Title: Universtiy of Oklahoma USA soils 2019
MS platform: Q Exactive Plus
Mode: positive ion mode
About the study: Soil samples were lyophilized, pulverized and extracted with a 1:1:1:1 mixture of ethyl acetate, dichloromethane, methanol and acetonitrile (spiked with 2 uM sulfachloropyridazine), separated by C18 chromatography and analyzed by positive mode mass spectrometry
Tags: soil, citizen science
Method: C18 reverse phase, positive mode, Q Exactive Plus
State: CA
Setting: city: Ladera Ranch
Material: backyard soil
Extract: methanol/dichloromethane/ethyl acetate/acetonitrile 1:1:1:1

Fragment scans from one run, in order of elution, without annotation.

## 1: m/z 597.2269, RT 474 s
| Mass | RA |
| :--- | :--- |
| 345.075 | 1000 |
| 597.226 | 876 |
| 415.117 | 555 |
| 511.175 | 262 |
| 317.081 | 233 |
| 193.101 | 189 |
| 221.096 | 169 |
| 249.091 | 106 |
| 178.077 | 97 |
| 131.049 | 86 |

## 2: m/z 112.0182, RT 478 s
| Mass | RA |
| :--- | :--- |
| 89.002 | 1000 |
| 98.008 | 693 |
| 112.018 | 292 |
| 88.005 | 122 |
| 77.013 | 36 |
| 95.024 | 35 |
| 56.966 | 35 |
| 79.997 | 34 |
| 100.014 | 33 |
| 71.889 | 32 |

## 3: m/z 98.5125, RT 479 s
| Mass | RA |
| :--- | :--- |
| 56.966 | 1000 |
| 57.045 | 561 |
| 56.050 | 150 |
| 70.066 | 129 |

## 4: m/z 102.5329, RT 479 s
| Mass | RA |
| :--- | :--- |
| 56.965 | 1000 |
| 79.018 | 406 |
| 88.024 | 235 |
| 70.013 | 102 |
| 97.991 | 20 |

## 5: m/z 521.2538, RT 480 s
| Mass | RA |
| :--- | :--- |
| 271.096 | 1000 |
| 167.034 | 536 |
| 131.049 | 288 |
| 521.251 | 267 |
| 251.163 | 83 |
| 179.034 | 81 |
| 103.055 | 73 |
| 339.158 | 57 |
| 235.096 | 51 |
| 185.044 | 46 |

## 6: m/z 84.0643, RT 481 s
| Mass | RA |
| :--- | :--- |
| 56.050 | 1000 |
| 59.044 | 61 |

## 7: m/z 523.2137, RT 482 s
| Mass | RA |
| :--- | :--- |
| 271.060 | 1000 |
| 445.164 | 836 |
| 341.101 | 740 |
| 419.148 | 706 |
| 243.065 | 675 |
| 359.112 | 310 |
| 215.070 | 240 |
| 289.070 | 195 |
| 375.121 | 156 |
| 70.028 | 77 |

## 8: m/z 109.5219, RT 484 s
| Mass | RA |
| :--- | :--- |
| 87.004 | 1000 |
| 77.999 | 140 |
| 98.014 | 137 |
| 69.045 | 114 |
| 96.010 | 107 |
| 72.938 | 58 |
| 86.007 | 46 |
| 67.055 | 46 |
| 93.045 | 22 |
| 90.948 | 21 |

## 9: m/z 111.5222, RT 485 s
| Mass | RA |
| :--- | :--- |
| 88.005 | 1000 |
| 97.010 | 650 |
| 89.002 | 485 |
| 98.008 | 267 |
| 70.066 | 144 |

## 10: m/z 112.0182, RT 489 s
| Mass | RA |
| :--- | :--- |
| 89.002 | 1000 |
| 98.008 | 595 |
| 112.018 | 372 |
| 88.005 | 78 |
| 97.010 | 40 |
| 101.012 | 39 |
| 107.012 | 29 |
| 100.011 | 25 |
| 95.024 | 25 |

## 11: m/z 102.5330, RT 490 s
| Mass | RA |
| :--- | :--- |
| 56.966 | 1000 |
| 79.018 | 360 |
| 88.023 | 132 |
| 70.013 | 109 |
| 60.045 | 27 |

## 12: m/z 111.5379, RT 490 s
| Mass | RA |
| :--- | :--- |
| 88.005 | 1000 |
| 89.002 | 960 |
| 98.008 | 649 |
| 97.010 | 615 |
| 70.066 | 77 |
| 70.029 | 47 |
| 94.089 | 43 |
| 100.013 | 43 |
| 103.900 | 42 |
| 70.041 | 42 |

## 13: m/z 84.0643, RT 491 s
| Mass | RA |
| :--- | :--- |
| 56.050 | 1000 |

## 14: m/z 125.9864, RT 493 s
| Mass | RA |
| :--- | :--- |
| 84.960 | 1000 |
| 102.971 | 208 |
| 125.986 | 133 |
| 120.980 | 46 |
| 84.045 | 38 |
| 85.076 | 38 |
| 59.061 | 30 |
| 68.050 | 27 |
| 84.056 | 24 |
| 86.868 | 21 |

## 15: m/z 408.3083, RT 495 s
| Mass | RA |
| :--- | :--- |
| 81.019 | 1000 |
| 250.177 | 930 |
| 94.027 | 426 |
| 221.175 | 216 |
| 266.172 | 214 |
| 236.162 | 210 |
| 150.089 | 113 |
| 178.120 | 113 |
| 164.104 | 62 |
| 192.136 | 58 |

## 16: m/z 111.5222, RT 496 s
| Mass | RA |
| :--- | :--- |
| 88.005 | 1000 |
| 97.010 | 655 |
| 89.002 | 419 |
| 98.008 | 201 |
| 70.066 | 32 |
| 57.935 | 26 |
| 107.013 | 26 |
| 79.000 | 22 |
| 70.040 | 20 |

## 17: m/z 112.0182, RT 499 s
| Mass | RA |
| :--- | :--- |
| 89.002 | 1000 |
| 98.008 | 637 |
| 112.018 | 315 |
| 88.005 | 89 |
| 79.997 | 63 |
| 101.012 | 61 |
| 97.010 | 35 |
| 84.081 | 30 |
| 100.012 | 28 |
| 107.013 | 28 |

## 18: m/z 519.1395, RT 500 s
| Mass | RA |
| :--- | :--- |
| 299.061 | 1000 |
| 91.058 | 461 |
| 167.055 | 455 |
| 73.047 | 283 |
| 283.029 | 255 |
| 344.976 | 240 |
| 149.045 | 220 |
| 415.034 | 144 |
| 114.073 | 133 |
| 266.999 | 132 |

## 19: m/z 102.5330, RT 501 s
| Mass | RA |
| :--- | :--- |
| 56.966 | 1000 |
| 79.018 | 354 |
| 88.024 | 183 |
| 70.013 | 88 |
| 59.061 | 42 |
| 60.045 | 42 |
| 74.097 | 23 |

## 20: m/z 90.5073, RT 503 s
| Mass | RA |
| :--- | :--- |
| 72.081 | 1000 |
| 70.066 | 63 |
| 75.973 | 55 |

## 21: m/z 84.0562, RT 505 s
| Mass | RA |
| :--- | :--- |
| 84.056 | 1000 |
| 56.050 | 451 |

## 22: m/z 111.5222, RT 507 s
| Mass | RA |
| :--- | :--- |
| 88.005 | 1000 |
| 97.010 | 548 |
| 89.002 | 393 |
| 98.007 | 213 |
| 70.066 | 107 |
| 79.997 | 47 |
| 100.012 | 25 |
| 57.936 | 25 |
| 78.999 | 23 |

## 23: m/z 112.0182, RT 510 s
| Mass | RA |
| :--- | :--- |
| 89.002 | 1000 |
| 98.008 | 536 |
| 112.018 | 313 |
| 88.005 | 102 |
| 79.997 | 58 |
| 107.013 | 54 |
| 101.011 | 31 |
| 97.010 | 29 |
| 100.012 | 27 |
| 59.931 | 21 |

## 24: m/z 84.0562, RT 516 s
| Mass | RA |
| :--- | :--- |
| 84.056 | 1000 |
| 56.050 | 474 |
| 72.083 | 36 |

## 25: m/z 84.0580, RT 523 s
| Mass | RA |
| :--- | :--- |
| 84.056 | 1000 |
| 56.050 | 541 |
| 57.054 | 179 |
| 75.983 | 35 |

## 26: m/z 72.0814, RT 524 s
| Mass | RA |
| :--- | :--- |
| 72.081 | 1000 |
| 55.055 | 390 |
| 57.058 | 112 |
| 55.019 | 16 |

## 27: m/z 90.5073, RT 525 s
| Mass | RA |
| :--- | :--- |
| 72.081 | 1000 |
| 60.061 | 59 |
| 70.066 | 54 |
| 58.084 | 53 |

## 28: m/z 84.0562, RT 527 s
| Mass | RA |
| :--- | :--- |
| 84.056 | 1000 |
| 56.050 | 441 |
| 57.054 | 54 |

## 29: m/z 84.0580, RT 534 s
| Mass | RA |
| :--- | :--- |
| 84.056 | 1000 |
| 56.050 | 380 |
| 57.053 | 233 |

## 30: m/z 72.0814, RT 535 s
| Mass | RA |
| :--- | :--- |
| 72.081 | 1000 |
| 55.055 | 344 |
| 69.602 | 103 |
| 57.058 | 101 |
| 69.607 | 48 |
| 55.018 | 25 |
| 53.039 | 18 |
| 56.050 | 12 |

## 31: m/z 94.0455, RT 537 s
| Mass | RA |
| :--- | :--- |
| 71.030 | 1000 |
| 73.037 | 108 |

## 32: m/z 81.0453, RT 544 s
| Mass | RA |
| :--- | :--- |
| 54.035 | 1000 |
| 81.045 | 805 |
| 79.055 | 107 |
| 53.998 | 32 |

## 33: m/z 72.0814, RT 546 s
| Mass | RA |
| :--- | :--- |
| 72.081 | 1000 |
| 55.055 | 325 |
| 69.522 | 125 |
| 57.058 | 109 |
| 69.518 | 22 |
| 53.039 | 20 |
| 55.019 | 20 |
| 56.050 | 12 |
| 54.034 | 12 |

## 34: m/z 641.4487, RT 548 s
| Mass | RA |
| :--- | :--- |
| 641.450 | 1000 |
| 477.317 | 837 |
| 335.196 | 283 |
| 171.065 | 204 |
| 153.054 | 192 |
| 280.153 | 144 |
| 365.192 | 135 |
| 317.186 | 90 |
| 205.170 | 90 |
| 388.244 | 82 |

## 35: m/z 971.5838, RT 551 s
| Mass | RA |
| :--- | :--- |
| 938.586 | 1000 |
| 971.583 | 821 |
| 219.174 | 354 |
| 369.203 | 264 |
| 301.177 | 174 |
| 734.436 | 126 |
| 677.383 | 123 |
| 459.234 | 111 |
| 694.367 | 109 |
| 897.507 | 107 |

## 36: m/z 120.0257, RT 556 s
| Mass | RA |
| :--- | :--- |
| 102.092 | 1000 |
| 93.045 | 347 |
| 95.083 | 163 |

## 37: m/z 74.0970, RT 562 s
| Mass | RA |
| :--- | :--- |
| 74.097 | 1000 |
| 56.050 | 239 |
| 57.071 | 29 |
| 57.034 | 22 |

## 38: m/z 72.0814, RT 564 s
| Mass | RA |
| :--- | :--- |
| 72.081 | 1000 |
| 55.055 | 369 |
| 57.058 | 118 |
| 55.019 | 31 |
| 54.035 | 11 |
| 56.050 | 10 |
| 53.039 | 9 |

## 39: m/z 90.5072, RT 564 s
| Mass | RA |
| :--- | :--- |
| 72.081 | 1000 |
| 72.045 | 108 |
| 59.037 | 87 |

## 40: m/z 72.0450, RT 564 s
| Mass | RA |
| :--- | :--- |
| 55.055 | 1000 |
| 72.045 | 585 |
| 57.058 | 289 |
| 55.019 | 92 |
| 56.050 | 42 |
| 54.035 | 39 |
| 53.039 | 39 |

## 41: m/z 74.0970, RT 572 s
| Mass | RA |
| :--- | :--- |
| 74.097 | 1000 |
| 56.050 | 384 |
| 57.034 | 28 |
| 57.070 | 26 |

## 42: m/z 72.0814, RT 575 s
| Mass | RA |
| :--- | :--- |
| 72.081 | 1000 |
| 55.055 | 326 |
| 57.058 | 101 |
| 56.050 | 21 |
| 55.019 | 20 |
| 53.039 | 16 |
| 54.034 | 16 |

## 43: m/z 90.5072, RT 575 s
| Mass | RA |
| :--- | :--- |
| 72.081 | 1000 |
| 72.045 | 270 |
| 70.066 | 111 |
| 65.039 | 55 |

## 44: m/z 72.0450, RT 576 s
| Mass | RA |
| :--- | :--- |
| 55.055 | 1000 |
| 72.045 | 529 |
| 57.058 | 363 |
| 55.019 | 92 |
| 70.066 | 53 |
| 56.050 | 52 |
| 54.035 | 49 |
| 53.039 | 48 |

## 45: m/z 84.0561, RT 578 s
| Mass | RA |
| :--- | :--- |
| 57.054 | 1000 |
| 56.050 | 524 |
| 84.056 | 521 |
| 67.030 | 25 |
| 67.055 | 20 |

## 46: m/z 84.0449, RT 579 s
| Mass | RA |
| :--- | :--- |
| 57.054 | 1000 |
| 84.045 | 677 |
| 56.050 | 510 |

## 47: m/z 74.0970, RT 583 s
| Mass | RA |
| :--- | :--- |
| 74.097 | 1000 |
| 56.050 | 487 |
| 57.034 | 27 |
| 57.071 | 22 |

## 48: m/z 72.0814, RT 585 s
| Mass | RA |
| :--- | :--- |
| 72.081 | 1000 |
| 55.055 | 285 |
| 57.058 | 95 |
| 55.019 | 30 |
| 56.050 | 22 |
| 54.035 | 19 |
| 53.039 | 12 |
| 70.066 | 6 |

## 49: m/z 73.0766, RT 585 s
| Mass | RA |
| :--- | :--- |
| 73.077 | 1000 |
| 56.050 | 652 |
| 56.058 | 107 |
| 65.187 | 16 |
| 69.761 | 14 |
| 68.399 | 13 |

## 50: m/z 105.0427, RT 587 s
| Mass | RA |
| :--- | :--- |
| 64.019 | 1000 |
| 105.045 | 892 |
| 55.019 | 124 |
| 78.034 | 67 |
| 73.057 | 55 |

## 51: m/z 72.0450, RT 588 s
| Mass | RA |
| :--- | :--- |
| 55.055 | 1000 |
| 72.045 | 547 |
| 57.058 | 383 |
| 55.019 | 91 |
| 54.035 | 63 |
| 56.050 | 58 |
| 53.039 | 43 |

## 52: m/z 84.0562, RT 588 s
| Mass | RA |
| :--- | :--- |
| 57.054 | 1000 |
| 84.056 | 543 |
| 56.050 | 521 |
| 67.030 | 25 |
| 67.055 | 22 |

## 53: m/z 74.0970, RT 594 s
| Mass | RA |
| :--- | :--- |
| 74.097 | 1000 |
| 56.050 | 616 |
| 57.034 | 44 |
| 57.071 | 27 |

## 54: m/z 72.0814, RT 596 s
| Mass | RA |
| :--- | :--- |
| 72.081 | 1000 |
| 55.055 | 280 |
| 57.058 | 119 |
| 56.050 | 18 |
| 55.018 | 18 |
| 53.039 | 14 |
| 54.034 | 12 |
| 70.066 | 10 |

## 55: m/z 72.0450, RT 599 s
| Mass | RA |
| :--- | :--- |
| 55.055 | 1000 |
| 72.045 | 468 |
| 57.058 | 370 |
| 55.019 | 91 |
| 56.050 | 77 |
| 54.034 | 54 |
| 70.066 | 40 |
| 53.039 | 38 |

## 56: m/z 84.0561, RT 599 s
| Mass | RA |
| :--- | :--- |
| 57.054 | 1000 |
| 84.056 | 580 |
| 56.050 | 542 |
| 67.055 | 46 |
| 67.030 | 40 |

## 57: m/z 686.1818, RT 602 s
| Mass | RA |
| :--- | :--- |
| 225.043 | 1000 |
| 299.061 | 840 |
| 355.069 | 757 |
| 91.058 | 661 |
| 223.063 | 416 |
| 73.047 | 356 |
| 285.009 | 338 |
| 114.073 | 265 |
| 283.030 | 260 |
| 371.100 | 229 |

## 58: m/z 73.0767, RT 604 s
| Mass | RA |
| :--- | :--- |
| 73.077 | 1000 |
| 56.050 | 556 |
| 58.061 | 32 |

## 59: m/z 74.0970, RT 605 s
| Mass | RA |
| :--- | :--- |
| 74.097 | 1000 |
| 56.050 | 629 |
| 57.034 | 32 |
| 57.071 | 23 |

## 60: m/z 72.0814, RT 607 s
| Mass | RA |
| :--- | :--- |
| 72.081 | 1000 |
| 55.055 | 268 |
| 57.058 | 109 |
| 55.019 | 35 |
| 56.050 | 24 |
| 53.039 | 15 |
| 54.035 | 12 |
| 70.066 | 11 |

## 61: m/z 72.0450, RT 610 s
| Mass | RA |
| :--- | :--- |
| 55.055 | 1000 |
| 72.045 | 422 |
| 57.058 | 392 |
| 55.019 | 126 |
| 56.050 | 72 |
| 70.066 | 48 |
| 53.039 | 46 |
| 54.035 | 43 |

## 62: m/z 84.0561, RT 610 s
| Mass | RA |
| :--- | :--- |
| 57.054 | 1000 |
| 84.056 | 661 |
| 56.050 | 546 |
| 67.055 | 34 |
| 67.030 | 31 |

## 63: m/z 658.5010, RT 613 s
| Mass | RA |
| :--- | :--- |
| 658.500 | 1000 |
| 434.251 | 127 |
| 546.378 | 126 |
| 322.126 | 47 |
| 416.240 | 34 |
| 71.094 | 16 |
| 297.206 | 15 |
| 304.116 | 14 |
| 227.092 | 12 |
| 618.949 | 11 |

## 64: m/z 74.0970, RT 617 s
| Mass | RA |
| :--- | :--- |
| 74.097 | 1000 |
| 56.050 | 554 |
| 57.034 | 29 |
| 57.071 | 18 |

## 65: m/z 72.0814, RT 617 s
| Mass | RA |
| :--- | :--- |
| 72.081 | 1000 |
| 55.055 | 298 |
| 57.058 | 114 |
| 55.019 | 43 |
| 56.050 | 19 |
| 53.039 | 15 |
| 54.035 | 12 |
| 70.066 | 12 |

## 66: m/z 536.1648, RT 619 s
| Mass | RA |
| :--- | :--- |
| 299.061 | 1000 |
| 91.058 | 381 |
| 167.055 | 352 |
| 149.045 | 219 |
| 73.047 | 216 |
| 283.029 | 189 |
| 415.036 | 188 |
| 344.976 | 186 |
| 266.999 | 133 |
| 503.108 | 122 |

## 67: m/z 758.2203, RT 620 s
| Mass | RA |
| :--- | :--- |
| 299.061 | 1000 |
| 91.058 | 974 |
| 73.047 | 525 |
| 167.055 | 446 |
| 114.074 | 353 |
| 225.043 | 338 |
| 359.027 | 318 |
| 149.045 | 312 |
| 429.087 | 221 |
| 239.095 | 221 |

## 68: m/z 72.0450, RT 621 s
| Mass | RA |
| :--- | :--- |
| 55.055 | 1000 |
| 72.045 | 419 |
| 57.058 | 380 |
| 55.019 | 151 |
| 56.050 | 66 |
| 70.066 | 50 |
| 54.035 | 37 |
| 53.039 | 34 |

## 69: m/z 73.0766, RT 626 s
| Mass | RA |
| :--- | :--- |
| 73.077 | 1000 |
| 56.050 | 653 |
| 71.361 | 21 |

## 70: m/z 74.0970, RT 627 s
| Mass | RA |
| :--- | :--- |
| 74.097 | 1000 |
| 56.050 | 601 |
| 69.477 | 56 |
| 57.034 | 38 |

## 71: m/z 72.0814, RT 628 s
| Mass | RA |
| :--- | :--- |
| 72.081 | 1000 |
| 55.055 | 252 |
| 57.058 | 103 |
| 55.019 | 45 |
| 56.050 | 17 |
| 70.066 | 15 |
| 54.035 | 12 |
| 53.039 | 10 |

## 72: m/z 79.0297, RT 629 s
| Mass | RA |
| :--- | :--- |
| 52.019 | 1000 |
| 79.030 | 132 |
| 66.034 | 21 |

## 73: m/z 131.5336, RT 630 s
| Mass | RA |
| :--- | :--- |
| 86.097 | 1000 |
| 72.081 | 43 |
| 69.070 | 33 |
| 105.044 | 31 |
| 86.060 | 28 |
| 80.024 | 21 |

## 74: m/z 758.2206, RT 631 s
| Mass | RA |
| :--- | :--- |
| 299.061 | 1000 |
| 91.058 | 928 |
| 73.047 | 515 |
| 167.055 | 435 |
| 225.043 | 319 |
| 114.073 | 316 |
| 149.045 | 276 |
| 359.028 | 267 |
| 239.094 | 252 |
| 429.088 | 220 |

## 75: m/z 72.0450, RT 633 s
| Mass | RA |
| :--- | :--- |
| 55.055 | 1000 |
| 57.058 | 409 |
| 72.045 | 377 |
| 55.019 | 176 |
| 56.050 | 74 |
| 53.039 | 48 |
| 70.066 | 43 |
| 54.035 | 34 |

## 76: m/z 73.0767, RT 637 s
| Mass | RA |
| :--- | :--- |
| 73.077 | 1000 |
| 56.050 | 625 |

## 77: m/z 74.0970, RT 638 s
| Mass | RA |
| :--- | :--- |
| 74.097 | 1000 |
| 56.050 | 371 |
| 57.034 | 25 |
| 57.071 | 16 |

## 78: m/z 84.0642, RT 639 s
| Mass | RA |
| :--- | :--- |
| 57.054 | 1000 |
| 84.064 | 784 |
| 56.050 | 551 |
| 67.055 | 60 |
| 67.030 | 47 |

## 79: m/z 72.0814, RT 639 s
| Mass | RA |
| :--- | :--- |
| 72.081 | 1000 |
| 55.055 | 273 |
| 57.058 | 108 |
| 55.019 | 48 |
| 56.050 | 23 |
| 70.066 | 13 |
| 53.039 | 13 |
| 54.035 | 10 |

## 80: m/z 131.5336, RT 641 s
| Mass | RA |
| :--- | :--- |
| 86.097 | 1000 |
| 69.071 | 44 |
| 105.045 | 31 |
| 72.081 | 29 |
| 59.061 | 28 |
| 87.069 | 21 |

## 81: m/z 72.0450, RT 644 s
| Mass | RA |
| :--- | :--- |
| 55.055 | 1000 |
| 57.058 | 402 |
| 72.045 | 376 |
| 55.019 | 179 |
| 56.050 | 92 |
| 70.065 | 51 |
| 54.035 | 30 |
| 53.039 | 26 |

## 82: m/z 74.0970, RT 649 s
| Mass | RA |
| :--- | :--- |
| 74.097 | 1000 |
| 56.050 | 375 |
| 57.034 | 27 |
| 57.071 | 18 |

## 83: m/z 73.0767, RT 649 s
| Mass | RA |
| :--- | :--- |
| 73.077 | 1000 |
| 56.050 | 746 |

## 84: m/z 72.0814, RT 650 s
| Mass | RA |
| :--- | :--- |
| 72.081 | 1000 |
| 55.055 | 268 |
| 57.058 | 105 |
| 55.019 | 46 |
| 56.050 | 21 |
| 70.066 | 11 |
| 54.035 | 10 |
| 53.039 | 8 |

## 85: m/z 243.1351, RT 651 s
| Mass | RA |
| :--- | :--- |
| 161.082 | 1000 |
| 202.109 | 599 |
| 220.120 | 323 |
| 179.093 | 237 |
| 243.138 | 151 |
| 120.056 | 126 |
| 58.070 | 43 |

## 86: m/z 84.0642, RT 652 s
| Mass | RA |
| :--- | :--- |
| 57.054 | 1000 |
| 84.064 | 807 |
| 56.050 | 564 |
| 67.055 | 58 |
| 67.030 | 58 |

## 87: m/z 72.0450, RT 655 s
| Mass | RA |
| :--- | :--- |
| 55.055 | 1000 |
| 57.058 | 409 |
| 72.045 | 386 |
| 55.019 | 202 |
| 56.050 | 70 |
| 53.039 | 44 |
| 70.066 | 39 |
| 54.034 | 38 |

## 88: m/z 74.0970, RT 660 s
| Mass | RA |
| :--- | :--- |
| 74.097 | 1000 |
| 56.050 | 362 |
| 57.034 | 26 |
| 57.071 | 16 |

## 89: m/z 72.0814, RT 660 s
| Mass | RA |
| :--- | :--- |
| 72.081 | 1000 |
| 55.055 | 290 |
| 57.058 | 106 |
| 55.019 | 69 |
| 56.050 | 18 |
| 70.066 | 14 |
| 54.035 | 13 |
| 53.039 | 12 |

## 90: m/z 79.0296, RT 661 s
| Mass | RA |
| :--- | :--- |
| 52.019 | 1000 |
| 79.030 | 118 |

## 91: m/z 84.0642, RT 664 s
| Mass | RA |
| :--- | :--- |
| 57.054 | 1000 |
| 84.064 | 894 |
| 56.050 | 571 |
| 67.030 | 36 |
| 67.055 | 34 |

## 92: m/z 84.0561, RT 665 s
| Mass | RA |
| :--- | :--- |
| 57.054 | 1000 |
| 84.056 | 847 |
| 56.050 | 567 |
| 67.030 | 55 |
| 67.055 | 48 |

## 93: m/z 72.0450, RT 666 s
| Mass | RA |
| :--- | :--- |
| 55.055 | 1000 |
| 72.045 | 425 |
| 57.058 | 421 |
| 55.019 | 238 |
| 56.050 | 88 |
| 70.065 | 43 |
| 53.039 | 36 |
| 54.035 | 26 |

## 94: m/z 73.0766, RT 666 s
| Mass | RA |
| :--- | :--- |
| 73.076 | 1000 |
| 56.050 | 821 |
| 56.058 | 109 |

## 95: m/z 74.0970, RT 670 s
| Mass | RA |
| :--- | :--- |
| 74.097 | 1000 |
| 56.050 | 310 |
| 57.034 | 22 |
| 57.071 | 14 |

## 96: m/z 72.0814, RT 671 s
| Mass | RA |
| :--- | :--- |
| 72.081 | 1000 |
| 55.055 | 281 |
| 57.058 | 118 |
| 55.019 | 71 |
| 56.050 | 28 |
| 70.066 | 15 |
| 54.035 | 11 |
| 53.039 | 10 |

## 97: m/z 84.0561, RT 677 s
| Mass | RA |
| :--- | :--- |
| 57.054 | 1000 |
| 84.056 | 945 |
| 56.050 | 581 |
| 67.030 | 57 |
| 67.055 | 48 |

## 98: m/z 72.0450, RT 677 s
| Mass | RA |
| :--- | :--- |
| 55.055 | 1000 |
| 57.058 | 417 |
| 72.045 | 407 |
| 55.019 | 245 |
| 56.050 | 66 |
| 70.066 | 46 |
| 54.035 | 34 |
| 53.039 | 24 |

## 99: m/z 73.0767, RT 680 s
| Mass | RA |
| :--- | :--- |
| 73.077 | 1000 |
| 56.050 | 755 |
| 58.061 | 16 |

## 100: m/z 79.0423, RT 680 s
| Mass | RA |
| :--- | :--- |
| 52.019 | 1000 |
| 79.042 | 123 |
| 66.034 | 36 |

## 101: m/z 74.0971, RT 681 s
| Mass | RA |
| :--- | :--- |
| 74.097 | 1000 |
| 56.050 | 316 |
| 57.034 | 24 |
| 57.071 | 10 |

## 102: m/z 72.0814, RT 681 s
| Mass | RA |
| :--- | :--- |
| 72.081 | 1000 |
| 55.055 | 286 |
| 57.058 | 114 |
| 55.019 | 65 |
| 56.050 | 21 |
| 70.066 | 15 |
| 53.039 | 10 |

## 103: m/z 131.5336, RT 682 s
| Mass | RA |
| :--- | :--- |
| 86.097 | 1000 |
| 105.045 | 48 |
| 72.082 | 38 |
| 91.030 | 35 |
| 69.070 | 34 |
| 120.991 | 27 |
| 120.090 | 26 |
| 99.069 | 25 |
| 99.088 | 23 |
| 55.043 | 23 |

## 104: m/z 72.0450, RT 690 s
| Mass | RA |
| :--- | :--- |
| 55.055 | 1000 |
| 72.045 | 422 |
| 57.058 | 407 |
| 55.019 | 239 |
| 56.050 | 72 |
| 53.039 | 42 |
| 70.066 | 39 |

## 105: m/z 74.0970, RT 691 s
| Mass | RA |
| :--- | :--- |
| 74.097 | 1000 |
| 56.050 | 348 |
| 57.034 | 22 |
| 57.071 | 12 |

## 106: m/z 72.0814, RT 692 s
| Mass | RA |
| :--- | :--- |
| 72.081 | 1000 |
| 55.055 | 276 |
| 57.058 | 113 |
| 55.019 | 77 |
| 56.050 | 20 |
| 70.066 | 15 |
| 53.039 | 11 |
| 54.035 | 11 |

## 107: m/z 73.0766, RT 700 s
| Mass | RA |
| :--- | :--- |
| 73.077 | 1000 |
| 56.050 | 948 |
| 58.061 | 21 |

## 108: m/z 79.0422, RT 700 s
| Mass | RA |
| :--- | :--- |
| 52.019 | 1000 |
| 79.042 | 127 |
| 66.034 | 32 |
| 71.046 | 26 |

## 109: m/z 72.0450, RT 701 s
| Mass | RA |
| :--- | :--- |
| 55.055 | 1000 |
| 57.058 | 417 |
| 72.045 | 400 |
| 55.019 | 224 |
| 56.050 | 79 |
| 70.066 | 61 |
| 53.039 | 44 |
| 54.035 | 31 |

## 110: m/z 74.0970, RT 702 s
| Mass | RA |
| :--- | :--- |
| 74.097 | 1000 |
| 56.050 | 267 |
| 57.034 | 15 |
| 57.071 | 12 |

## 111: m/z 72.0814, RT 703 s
| Mass | RA |
| :--- | :--- |
| 72.081 | 1000 |
| 55.055 | 286 |
| 57.058 | 116 |
| 55.019 | 73 |
| 56.050 | 27 |
| 70.066 | 17 |
| 53.039 | 15 |
| 54.034 | 8 |

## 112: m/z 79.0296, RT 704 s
| Mass | RA |
| :--- | :--- |
| 52.019 | 1000 |
| 79.030 | 129 |

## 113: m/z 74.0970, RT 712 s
| Mass | RA |
| :--- | :--- |
| 74.097 | 1000 |
| 56.050 | 323 |
| 57.034 | 23 |
| 57.071 | 9 |
| 71.075 | 7 |

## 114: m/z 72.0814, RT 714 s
| Mass | RA |
| :--- | :--- |
| 72.081 | 1000 |
| 55.055 | 275 |
| 57.058 | 119 |
| 55.019 | 72 |
| 56.050 | 24 |
| 70.066 | 17 |
| 53.039 | 9 |
| 54.035 | 6 |

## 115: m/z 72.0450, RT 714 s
| Mass | RA |
| :--- | :--- |
| 55.055 | 1000 |
| 72.045 | 397 |
| 57.058 | 376 |
| 55.019 | 241 |
| 56.050 | 76 |
| 70.066 | 47 |
| 53.039 | 40 |
| 54.035 | 30 |

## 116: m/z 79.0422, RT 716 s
| Mass | RA |
| :--- | :--- |
| 52.019 | 1000 |
| 79.042 | 172 |
| 66.034 | 34 |

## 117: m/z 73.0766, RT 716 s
| Mass | RA |
| :--- | :--- |
| 73.077 | 1000 |
| 56.050 | 724 |

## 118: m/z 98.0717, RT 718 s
| Mass | RA |
| :--- | :--- |
| 98.072 | 1000 |
| 81.045 | 150 |
| 57.045 | 137 |
| 56.050 | 71 |
| 71.061 | 65 |
| 54.035 | 44 |
| 57.053 | 34 |
| 70.066 | 30 |
| 71.069 | 29 |
| 81.070 | 8 |
